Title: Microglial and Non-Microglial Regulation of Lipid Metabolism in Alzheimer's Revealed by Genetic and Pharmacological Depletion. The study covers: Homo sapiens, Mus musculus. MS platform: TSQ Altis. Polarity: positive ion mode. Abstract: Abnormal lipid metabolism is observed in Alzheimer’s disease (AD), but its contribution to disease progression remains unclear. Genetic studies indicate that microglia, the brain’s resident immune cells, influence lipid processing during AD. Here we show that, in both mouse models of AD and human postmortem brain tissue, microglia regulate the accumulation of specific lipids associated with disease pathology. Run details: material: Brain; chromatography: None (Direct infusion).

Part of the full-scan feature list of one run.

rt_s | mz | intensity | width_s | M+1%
389 | 675.4 | 3.6e5 | 11 | -
390 | 632.6 | 6.2e5 | 8 | -
390 | 779.0 | 4.7e5 | 9 | -
390 | 636.0 | 3.4e5 | 5 | -
390 | 634.9 | 3.4e5 | 24 | -
391 | 828.5 | 3.6e5 | 46 | -
392 | 639.4 | 5.9e5 | 9 | -
392 | 638.4 | 5.4e5 | 10 | -
392 | 958.5 | 4.5e5 | 22 | 73
392 | 865.8 | 3.3e5 | 11 | 79
392 | 762.5 | 4.6e5 | 31 | -
392 | 981.3 | 3.4e5 | 34 | -
392 | 743.4 | 3.4e5 | 6 | -
392 | 851.7 | 3.3e5 | 7 | -
393 | 777.6 | 8.8e5 | 6 | -
393 | 756.5 | 5.2e5 | 36 | -
393 | 941.6 | 3.9e5 | 16 | 89
393 | 874.7 | 3.4e5 | 16 | -
394 | 725.0 | 5.1e5 | 7 | 71
395 | 727.4 | 3.3e5 | 14 | -
396 | 626.6 | 4.8e5 | 6 | -
396 | 631.8 | 3.3e5 | 10 | -
396 | 746.6 | 4.6e5 | 10 | -
397 | 623.4 | 3.9e5 | 17 | -
397 | 684.9 | 3.4e5 | 34 | -
397 | 642.6 | 3.3e5 | 18 | -
398 | 804.0 | 4.5e5 | 9 | -
398 | 636.7 | 3.7e5 | 13 | -
399 | 624.9 | 3.6e5 | 6 | -
400 | 730.2 | 3.7e5 | 4 | -
401 | 700.6 | 4.1e5 | 6 | -
401 | 601.0 | 3.8e5 | 6 | -
403 | 631.7 | 3.6e5 | 10 | -
403 | 625.2 | 3.4e5 | 9 | -
404 | 839.0 | 3.7e5 | 9 | -
404 | 883.5 | 3.6e5 | 14 | -
405 | 777.7 | 4.8e5 | 6 | -
405 | 960.0 | 4.2e5 | 6 | -
405 | 633.1 | 3.5e5 | 14 | -
406 | 828.3 | 3.3e5 | 8 | -
